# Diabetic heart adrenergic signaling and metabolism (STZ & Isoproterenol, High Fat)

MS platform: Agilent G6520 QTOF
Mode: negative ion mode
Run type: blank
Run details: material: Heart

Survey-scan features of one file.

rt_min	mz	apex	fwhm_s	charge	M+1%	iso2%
5.42	267.062	4.1e3	29	1	15	-
5.42	792.508	2.9e3	41	-	-	-
5.42	791.494	2.2e3	44	-	-	-
5.42	134.887	2.0e3	93	-	-	-
5.44	209.071	5.8e3	10	1	13	-
5.44	197.065	2.3e3	11	-	-	-
5.44	537.233	1.4e3	11	-	-	-
5.45	130.073	5.2e3	16	-	-	-
5.45	108.038	4.9e3	9	-	-	-
5.45	215.088	1.9e3	11	-	-	-
5.47	170.997	3.1e3	53	-	-	-
5.47	462.158	2.3e3	13	-	-	-
5.47	196.060	1.8e3	27	-	-	-
5.47	102.050	1.5e3	49	-	-	-
5.49	141.067	2.6e3	7	-	-	-
5.49	427.296	1.5e3	10	-	-	-
5.50	571.268	5.1e3	10	1	27	-
5.50	202.052	2.5e3	10	-	-	-
5.50	120.037	1.8e3	15	-	-	-
5.50	390.177	1.5e3	10	-	-	-
5.52	159.035	3.1e3	8	-	-	-
5.52	391.195	2.0e3	14	-	-	-
5.52	445.273	1.8e3	12	-	-	-
5.52	269.068	1.7e3	7	-	-	-
5.52	383.191	1.6e3	22	-	-	-
5.52	433.307	1.6e3	6	-	-	-
5.52	387.235	1.6e3	11	-	-	-
5.52	211.070	1.5e3	29	-	-	-
5.52	160.042	1.4e3	9	-	-	-
5.52	509.268	1.3e3	10	-	-	-
5.54	369.212	4.0e3	13	1	21	-
5.54	277.142	3.1e3	22	-	-	-
5.54	147.047	3.0e3	9	-	-	-
5.54	127.046	2.6e3	21	-	-	-
5.54	503.302	2.3e3	16	1	40	55
5.54	164.026	1.7e3	5	-	-	-
5.54	263.012	1.6e3	10	-	-	-
5.54	220.107	1.5e3	46	-	-	-
5.55	229.143	5.1e3	13	1	20	-
5.55	316.103	3.4e3	46	-	-	-
5.55	483.292	3.4e3	8	-	-	-
5.55	151.032	1.8e3	9	-	-	-
5.57	367.197	4.1e3	11	-	-	-
5.57	292.060	3.7e3	39	-	-	-
5.57	858.495	1.8e3	39	-	-	-
5.57	569.250	1.5e3	10	1	44	-
5.57	368.195	1.4e3	9	-	-	-
5.59	514.266	5.9e3	9	-	-	-
5.59	515.277	2.5e3	10	1	44	-
5.59	317.108	1.4e3	12	-	-	-
5.60	146.073	5.1e3	43	-	-	-
5.60	343.197	2.2e3	11	-	-	-
5.60	225.139	2.1e3	4	-	-	-
5.60	186.101	2.0e3	6	-	-	-
5.62	402.197	2.9e3	7	-	-	-
5.62	113.053	2.7e3	8	-	-	-
5.62	156.050	2.5e3	9	-	-	-
5.62	278.141	1.8e3	9	-	-	-
5.64	177.118	5.7e3	9	1	11	-
5.64	427.243	3.5e3	8	1	25	43
5.64	470.271	3.4e3	9	-	-	-
5.64	193.030	1.6e3	4	-	-	-
5.64	341.098	1.4e3	16	-	-	-
5.65	242.068	6.0e3	60	-	-	-
5.65	508.255	4.4e3	19	1	43	-
5.65	202.098	2.8e3	8	-	-	-
5.65	399.268	1.8e3	6	-	-	-
5.65	451.282	1.4e3	10	-	-	-
5.67	642.464	2.2e3	25	-	-	-
5.67	164.062	1.8e3	19	-	-	-
5.67	221.107	1.7e3	8	-	-	-
5.67	868.536	1.5e3	28	-	-	-
5.69	263.116	5.0e3	8	-	-	-
5.69	600.197	3.4e3	8	1	37	108
5.69	791.520	1.5e3	20	-	-	-
5.70	866.534	5.5e3	34	-	-	-
5.70	138.866	3.4e3	9	-	-	-
5.70	229.147	3.2e3	8	-	-	-
5.70	1038.024	2.2e3	8	1	30	-
5.70	78.914	1.7e3	9	-	-	-
5.70	158.075	1.5e3	10	-	-	-
5.70	781.469	1.4e3	9	-	-	-
5.72	136.872	2.5e3	9	-	-	-
5.72	255.116	2.1e3	5	-	-	-
5.72	71.045	1.8e3	8	-	-	-
5.72	80.911	1.6e3	9	-	-	-
5.74	133.044	3.9e3	8	-	-	-
5.74	740.509	3.3e3	34	-	-	-
5.74	102.055	2.5e3	10	-	-	-
5.74	728.516	1.5e3	20	1	44	-
5.74	643.466	1.5e3	30	-	-	-
5.75	509.259	2.5e3	10	1	25	-
5.77	121.022	2.0e3	11	-	-	-
5.77	275.093	1.5e3	8	-	-	-
5.79	617.451	3.6e3	31	-	-	-
5.80	867.534	2.9e3	31	-	-	-
5.80	804.522	1.4e3	31	-	-	-
5.82	190.043	2.3e3	10	-	-	-
5.82	795.468	2.2e3	28	-	-	-
5.82	161.036	1.9e3	14	-	-	-
